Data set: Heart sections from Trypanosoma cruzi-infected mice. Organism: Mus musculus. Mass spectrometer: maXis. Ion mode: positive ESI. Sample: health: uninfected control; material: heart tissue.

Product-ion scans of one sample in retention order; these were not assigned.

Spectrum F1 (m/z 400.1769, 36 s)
strong (>30%): 137.048
medium (5-30%): 90.056 132.078 138.051
weak (<5%): 86.097 87.059 94.042 110.036 114.067 119.036 127.035 133.082 136.063 239.011

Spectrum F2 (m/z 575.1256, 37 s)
strong (>30%): 137.049 175.004 307.049
medium (5-30%): 104.111 174.044 175.042 178.020 190.969 208.979 257.973 284.009 308.048 313.953 381.921

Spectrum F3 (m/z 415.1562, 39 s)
strong (>30%): 137.047
medium (5-30%): 84.047 110.036 130.052 208.973
weak (<5%): 84.081 94.042 126.025 138.053 159.028 185.097 295.051 313.068 315.072

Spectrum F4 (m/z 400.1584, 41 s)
strong (>30%): 90.057 132.076 137.047
medium (5-30%): 86.095 87.056 114.066 125.001 127.031 136.066 138.046 184.076 211.013 250.096 251.087

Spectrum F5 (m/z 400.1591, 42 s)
strong (>30%): 90.057 127.033 132.079 137.047
medium (5-30%): 84.044 86.096 95.051 118.921 125.000 125.018 136.062 185.099 196.863 211.116

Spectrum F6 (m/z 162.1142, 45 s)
strong (>30%): 85.031 102.092 162.116
medium (5-30%): 93.070 103.025 103.040 110.013 118.970 131.954 137.954 155.000

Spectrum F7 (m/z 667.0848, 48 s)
strong (>30%): 136.063
medium (5-30%): 97.029 348.072
weak (<5%): 120.012 120.087 137.066 138.025 204.029 222.039 240.062 250.095 320.024 349.071 416.048

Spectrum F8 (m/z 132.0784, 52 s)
strong (>30%): 90.056 103.056 132.080
medium (5-30%): 80.050 87.080 90.905 90.953 93.018 95.054 105.048 108.965 114.073 115.051 122.019

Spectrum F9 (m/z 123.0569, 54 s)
strong (>30%): 80.052 123.057
medium (5-30%): 78.036 81.055 96.046
weak (<5%): 79.043 90.949 97.050 105.043 106.031

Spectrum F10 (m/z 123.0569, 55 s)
strong (>30%): 80.051 123.057
medium (5-30%): 78.035 96.046
weak (<5%): 79.040 81.054 94.918 105.047 106.031

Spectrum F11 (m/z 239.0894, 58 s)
strong (>30%): 105.038 116.964 124.025 129.974 137.076 145.042 157.072 184.085 184.115 191.009 194.060 199.999 212.105 239.085

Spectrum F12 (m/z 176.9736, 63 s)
strong (>30%): 130.066
medium (5-30%): 85.948 85.968 86.004 91.057 97.008 99.006 115.039 131.001 137.107 151.031 153.984 159.065 172.951

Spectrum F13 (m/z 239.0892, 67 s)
strong (>30%): 79.054 95.018 106.032 114.091 116.977 130.982 137.096 144.092 166.029 167.082 188.927 191.005 211.946 221.127

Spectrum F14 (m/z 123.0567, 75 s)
strong (>30%): 80.051 123.057
medium (5-30%): 96.047
weak (<5%): 78.034 81.054 83.059 97.052 105.045 106.031

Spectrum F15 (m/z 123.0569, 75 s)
strong (>30%): 80.051 123.057
medium (5-30%): 78.036 96.046
weak (<5%): 81.054 105.045 106.030

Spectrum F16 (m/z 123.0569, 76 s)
strong (>30%): 80.051 123.057
medium (5-30%): 78.035 96.046
weak (<5%): 79.039 81.056 97.052 105.045 121.045

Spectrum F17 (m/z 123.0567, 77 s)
strong (>30%): 80.051 123.057
medium (5-30%): 78.035 96.046
weak (<5%): 79.045 80.080 81.055 95.062 97.049 106.030 107.034 111.033

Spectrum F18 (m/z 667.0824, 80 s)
strong (>30%): 136.063
medium (5-30%): 97.030 348.070
weak (<5%): 137.053 190.075 222.046 259.936 287.960 325.857 349.075 393.963 417.998 419.001 451.994

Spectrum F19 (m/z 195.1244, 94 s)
strong (>30%): 107.050 135.044
medium (5-30%): 77.059 90.948 93.069 105.049 117.967 130.963 132.052 135.005 145.019 164.023 176.093 184.092

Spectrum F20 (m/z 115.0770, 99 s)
strong (>30%): 90.951
medium (5-30%): 79.055 79.956 92.058 100.016 100.945

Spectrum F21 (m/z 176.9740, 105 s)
strong (>30%): 130.067
medium (5-30%): 79.000 84.966 90.948 91.054 103.056 121.066 125.021 125.963 131.022 131.980 138.951 153.020 158.062

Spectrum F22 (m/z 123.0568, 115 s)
strong (>30%): 80.051 123.057
medium (5-30%): 78.036 96.046
weak (<5%): 81.053 105.045 106.030

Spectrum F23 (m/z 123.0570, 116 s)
strong (>30%): 80.051 123.057
medium (5-30%): 78.035 96.046
weak (<5%): 81.054 90.952 105.046 106.029

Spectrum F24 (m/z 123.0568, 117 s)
strong (>30%): 80.051 123.057
medium (5-30%): 78.036 81.055 96.046
weak (<5%): 97.050 105.044 106.030

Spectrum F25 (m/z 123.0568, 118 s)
strong (>30%): 80.051 123.057
medium (5-30%): 78.035 96.046
weak (<5%): 79.042 81.053 105.045 106.029

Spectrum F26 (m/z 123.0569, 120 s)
strong (>30%): 80.051 123.057
medium (5-30%): 78.036 96.046
weak (<5%): 79.042 81.054 105.047 106.033

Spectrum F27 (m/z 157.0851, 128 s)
strong (>30%): 130.067
medium (5-30%): 74.938 79.057 81.034 82.039 83.054 90.947 97.012 97.067 98.101 99.027 110.071 111.075 125.004

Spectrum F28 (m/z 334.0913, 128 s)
strong (>30%): 84.045 84.083
medium (5-30%): 76.023 86.098 87.055 91.056 112.051 129.102 130.053 130.089 136.065 156.012 184.062 211.070

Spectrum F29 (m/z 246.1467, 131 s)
strong (>30%): 85.031 90.060
medium (5-30%): 79.057 84.086 95.050 108.071 114.097 117.074 130.065 143.003 158.054 175.076 197.079 212.082

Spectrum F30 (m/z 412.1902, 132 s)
strong (>30%): 110.073 126.027 127.034 185.098
medium (5-30%): 84.081 91.055 95.053 99.013 100.023 119.087 120.081 291.116 307.112 368.201

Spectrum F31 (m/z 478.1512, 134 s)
strong (>30%): 76.023 84.046 84.082 85.042 86.099 110.073 130.052 177.035
medium (5-30%): 104.108 111.045 120.082 129.102 131.048 184.075

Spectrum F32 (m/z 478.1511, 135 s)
strong (>30%): 76.023 84.046 84.083 86.098 110.073 177.034
medium (5-30%): 85.042 95.051 113.036 116.016 120.083 130.053 184.076 185.099

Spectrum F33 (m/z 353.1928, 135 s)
strong (>30%): 84.045 84.083 91.056 119.052 136.076
medium (5-30%): 85.032 86.097 88.042 102.055 107.051 121.065 129.103 137.083 217.083

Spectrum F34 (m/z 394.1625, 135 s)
strong (>30%): 84.047 84.082 86.098 110.072 125.003 127.034 136.064 184.075
medium (5-30%): 79.056 81.072 91.056 98.987 104.108 120.085

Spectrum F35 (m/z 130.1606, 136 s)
strong (>30%): 130.161
medium (5-30%): 84.049 84.086 89.938 98.015 117.071 127.060
weak (<5%): 105.042

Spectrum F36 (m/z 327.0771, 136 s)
strong (>30%): 134.049 247.120
medium (5-30%): 82.031 84.083 86.098 106.054 108.070 135.057 147.077 149.070 175.077 185.105 248.124 327.076

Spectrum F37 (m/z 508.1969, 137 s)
strong (>30%): 76.023 84.046 84.083 86.098 110.073 120.083 129.102 184.075
medium (5-30%): 81.036 109.069 121.066 125.002 130.052 185.099

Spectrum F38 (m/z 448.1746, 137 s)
strong (>30%): 76.024 83.051 84.046 84.082 86.099 104.109 110.073 184.073
medium (5-30%): 120.083 125.004 126.025 127.035 162.024 185.100

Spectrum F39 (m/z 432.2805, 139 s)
strong (>30%): 84.046 84.082 86.098 89.060 104.109 125.001 127.035 133.087 184.075 185.103
medium (5-30%): 110.072 120.081 129.104 415.258

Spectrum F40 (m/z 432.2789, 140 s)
strong (>30%): 84.046 86.098 110.073 124.998 127.032 129.101 184.073
medium (5-30%): 84.082 91.053 104.109 117.070 162.021 185.097 415.242

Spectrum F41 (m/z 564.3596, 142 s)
strong (>30%): 76.023 84.046 84.082 86.097 89.062 124.999 129.102 184.074
medium (5-30%): 98.986 104.109 110.074 120.082 136.077 142.033

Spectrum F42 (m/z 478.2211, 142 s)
strong (>30%): 86.098 104.109 125.001 184.075
medium (5-30%): 76.023 84.045 84.084 91.055 110.072 129.102 143.015 185.076 478.221
weak (<5%): 81.073

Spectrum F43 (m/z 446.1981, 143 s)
strong (>30%): 76.024 83.052 84.046 86.098 98.985 104.110 139.113 142.035 184.075
medium (5-30%): 79.056 127.034 140.115 179.053 308.086

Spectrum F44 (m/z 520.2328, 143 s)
strong (>30%): 76.023 79.057 81.034 84.046 86.098 91.056 105.071 110.073 116.018 130.052 142.034 162.025 177.033
medium (5-30%): 184.074

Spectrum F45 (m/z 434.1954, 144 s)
strong (>30%): 84.046 86.098 95.087 116.018 125.002 162.024 184.075
medium (5-30%): 76.024 79.056 86.991 98.986 104.109 185.100 285.126

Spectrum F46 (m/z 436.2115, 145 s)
strong (>30%): 84.046 86.099 87.028 116.018 125.003 162.024 184.075
medium (5-30%): 76.024 86.992 104.109 129.068 159.083 161.100 272.137

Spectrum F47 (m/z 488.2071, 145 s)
strong (>30%): 76.022 81.036 83.051 83.061 84.045 86.096 93.072 95.051 107.051 121.068 124.999 127.033 130.054 184.074

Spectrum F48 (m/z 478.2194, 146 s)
strong (>30%): 76.023 84.045 86.098 130.053 184.076
medium (5-30%): 81.036 81.072 86.991 91.056 104.108 125.000 142.034 177.034 179.051

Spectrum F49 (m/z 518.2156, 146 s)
strong (>30%): 76.024 84.045 116.017 119.087 162.022 184.074 308.090
medium (5-30%): 76.040 99.082 130.049 131.048 151.113 223.081 268.136

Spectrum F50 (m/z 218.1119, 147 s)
strong (>30%): 83.051 101.064 111.048 113.060 155.072 173.084
medium (5-30%): 87.050 101.102 105.073 116.060 127.075 171.995 175.087 199.098

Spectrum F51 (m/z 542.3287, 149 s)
strong (>30%): 100.024 127.035 185.100 496.317 498.335
medium (5-30%): 126.026 139.034 151.033 157.070 161.136 171.025 186.105 419.244 499.358

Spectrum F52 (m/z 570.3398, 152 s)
strong (>30%): 86.097 104.108 184.075
medium (5-30%): 84.046 87.101 93.072 111.120 125.000 132.084 143.011 185.075 211.116 570.345
weak (<5%): 121.065

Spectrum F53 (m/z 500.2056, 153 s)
strong (>30%): 79.055 81.071 84.046 85.040 91.060 105.072 131.048 177.036 500.201
medium (5-30%): 76.027 112.042 133.101 134.104 142.032

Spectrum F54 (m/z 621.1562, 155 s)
strong (>30%): 92.051 108.046 156.013 156.078 184.075 311.083
medium (5-30%): 86.098 104.109 110.061 125.003 154.061 218.023 245.105 312.086

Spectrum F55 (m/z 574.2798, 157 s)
strong (>30%): 86.098 91.058 125.002 184.076
medium (5-30%): 79.056 81.039 81.071 93.070 98.986 131.086 137.098 142.038 171.082 183.083

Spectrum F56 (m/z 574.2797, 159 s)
strong (>30%): 86.098 125.001 184.076
medium (5-30%): 79.056 81.075 91.057 95.050 98.985 104.109 131.088 133.102 185.081 343.229 572.259

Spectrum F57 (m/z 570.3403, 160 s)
strong (>30%): 86.097 104.110 125.001 184.074
medium (5-30%): 79.056 84.045 91.055 95.051 95.088 98.985 105.072 130.052 143.085 166.060

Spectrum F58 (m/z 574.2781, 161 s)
strong (>30%): 86.098 117.071 125.001 184.074
medium (5-30%): 79.057 87.104 93.071 98.986 104.108 105.072 155.087 167.092 239.126 556.291

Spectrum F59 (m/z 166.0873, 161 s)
strong (>30%): 94.067 95.073 123.070 166.087
medium (5-30%): 80.052 82.064 108.046 122.062 142.963 148.077 151.066

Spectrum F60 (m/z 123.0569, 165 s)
strong (>30%): 80.050 123.057
medium (5-30%): 78.035 96.047
weak (<5%): 79.041 81.052

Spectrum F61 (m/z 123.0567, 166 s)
strong (>30%): 80.052 123.057
medium (5-30%): 78.035 96.046 106.030
weak (<5%): 81.053 97.048

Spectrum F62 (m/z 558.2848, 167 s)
strong (>30%): 86.097 98.986 104.107 125.002 184.075
medium (5-30%): 79.056 81.073 91.055 93.072 105.073 117.073 119.088 129.071 131.086

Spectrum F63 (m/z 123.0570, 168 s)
strong (>30%): 80.051 123.057
medium (5-30%): 78.037 96.045 106.032
weak (<5%): 81.053 97.049 110.996

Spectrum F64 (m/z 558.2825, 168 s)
strong (>30%): 86.098 104.108 125.002 184.074
medium (5-30%): 79.055 81.071 91.055 93.071 98.985 105.073 143.087 145.104 185.080 556.361

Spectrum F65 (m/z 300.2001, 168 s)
strong (>30%): 79.055 91.056 93.070 105.047 105.073 107.086
medium (5-30%): 77.041 81.072 94.074 95.049 95.087 97.065 121.067 204.175

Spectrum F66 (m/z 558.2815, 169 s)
strong (>30%): 86.096 125.001 184.075
medium (5-30%): 79.055 87.101 91.055 93.072 98.987 104.109 117.070 131.087 141.073 171.119 556.358

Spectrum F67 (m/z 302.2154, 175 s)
strong (>30%): 79.057 81.073 91.055 95.087
medium (5-30%): 85.060 96.092 105.070 107.053 109.103 119.069 123.118 145.102 163.150 189.162

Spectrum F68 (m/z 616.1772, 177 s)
strong (>30%): 497.142 498.150 499.153 557.164 616.177
medium (5-30%): 184.075 483.127 496.154 555.167 558.167 614.181
weak (<5%): 484.131 500.155 559.170

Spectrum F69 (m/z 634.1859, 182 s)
strong (>30%): 86.098 125.001 184.075 498.152
medium (5-30%): 84.081 85.088 110.074 120.083 497.144 499.153 557.166 616.181 617.206 632.168

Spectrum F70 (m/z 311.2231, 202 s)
strong (>30%): 79.056 293.214
medium (5-30%): 81.072 83.049 86.098 91.055 93.072 107.052 108.049 117.072 121.067 156.078 164.120 184.072

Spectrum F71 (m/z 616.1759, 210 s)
strong (>30%): 497.141 498.149 499.151 557.163 616.176
medium (5-30%): 86.098 184.074 483.126 500.161 555.169 558.167
weak (<5%): 468.099 484.129 496.146

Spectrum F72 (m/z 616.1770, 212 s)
strong (>30%): 497.143 498.150 499.152 557.164 616.177
medium (5-30%): 86.097 125.002 184.075 482.120 483.126 484.130 496.158 555.170 558.166

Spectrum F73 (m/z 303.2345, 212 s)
strong (>30%): 79.055 91.056 93.072 105.070 117.074 131.088 303.231
medium (5-30%): 81.071 86.095 116.065 116.973 149.137 212.974 257.195

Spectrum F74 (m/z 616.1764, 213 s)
strong (>30%): 497.141 498.149 557.166 558.165 616.177
medium (5-30%): 86.097 125.001 184.076 483.128 484.141 496.152 499.152 555.167 614.182

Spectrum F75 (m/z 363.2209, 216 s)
strong (>30%): 105.002
medium (5-30%): 77.006 79.055 80.067 86.098 101.062 104.112 123.020 123.060 137.047 171.019 180.028 203.002 310.080

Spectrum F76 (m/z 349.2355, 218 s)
strong (>30%): 349.231
medium (5-30%): 81.071 82.037 91.056 117.071 132.087 136.063 158.110 158.911 168.943 181.053 184.078 232.040 301.206

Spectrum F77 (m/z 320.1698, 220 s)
strong (>30%): 102.093 104.107 105.071 184.076 231.927 258.017
medium (5-30%): 83.088 86.096 199.940 224.003 240.102 260.000 274.035 274.986

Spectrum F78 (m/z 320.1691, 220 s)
strong (>30%): 86.099 102.094 184.074 199.938 201.933 208.936 213.941 231.927 258.007
medium (5-30%): 117.071 190.933 216.956 231.949 272.999

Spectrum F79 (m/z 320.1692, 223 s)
strong (>30%): 79.056 91.057 97.066 106.068 125.005 184.078 199.939 318.319
medium (5-30%): 93.072 134.992 163.136 173.926 201.930 246.027

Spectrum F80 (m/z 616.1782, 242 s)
strong (>30%): 497.141 498.150 499.153 557.163 558.168 616.179
medium (5-30%): 86.096 184.070 483.130 496.158 500.150 555.177 614.172
weak (<5%): 484.131

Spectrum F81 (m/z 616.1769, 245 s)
strong (>30%): 497.139 498.150 557.162 616.176
medium (5-30%): 86.096 184.077 483.126 484.124 496.152 499.154 500.165 558.164 559.158 614.188

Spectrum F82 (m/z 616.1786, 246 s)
strong (>30%): 497.147 498.152 499.152 557.166 558.170 616.176
medium (5-30%): 86.096 184.074 482.136 484.128 496.155 555.165 556.165 559.169

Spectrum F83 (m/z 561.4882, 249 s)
strong (>30%): 79.055 81.073 83.085 95.086 97.103 107.086 109.104 184.077
medium (5-30%): 93.074 97.068 133.102 245.224 263.240 559.380

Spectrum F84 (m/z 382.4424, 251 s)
strong (>30%): 382.443
medium (5-30%): 97.101 115.966 129.050 154.004 171.014 184.080 218.002 287.262 292.862 303.867 304.832 309.664 380.257

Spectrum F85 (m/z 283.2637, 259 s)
strong (>30%): 79.056 83.084 85.105 93.069 95.088 109.105 116.109 121.104 240.267 247.242 265.255
medium (5-30%): 81.073 107.082 251.912

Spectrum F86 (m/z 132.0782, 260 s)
strong (>30%): 86.098 90.057 114.067 132.076
medium (5-30%): 86.060 87.057 88.004 92.948 98.009 110.961 117.960 121.967
weak (<5%): 116.974

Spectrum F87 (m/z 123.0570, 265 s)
strong (>30%): 80.051 123.057
medium (5-30%): 78.035 83.063 96.046
weak (<5%): 79.042 81.056 95.065 98.944 105.046 106.029 107.063

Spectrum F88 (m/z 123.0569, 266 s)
strong (>30%): 80.051 123.057
medium (5-30%): 78.036 96.046
weak (<5%): 79.046 81.054 83.062 95.061 105.048 106.031 116.973

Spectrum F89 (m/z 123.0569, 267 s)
strong (>30%): 80.051 123.057
medium (5-30%): 78.035 96.046
weak (<5%): 81.049 83.062 95.060 97.052 106.033 106.066 107.065 116.954

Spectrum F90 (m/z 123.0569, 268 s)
strong (>30%): 80.051 123.057
medium (5-30%): 78.035 96.047
weak (<5%): 81.055 83.062 99.954 105.047 106.030 121.041

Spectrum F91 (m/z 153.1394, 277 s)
strong (>30%): 153.138
medium (5-30%): 96.084 109.056 110.070 112.088 115.964 135.112
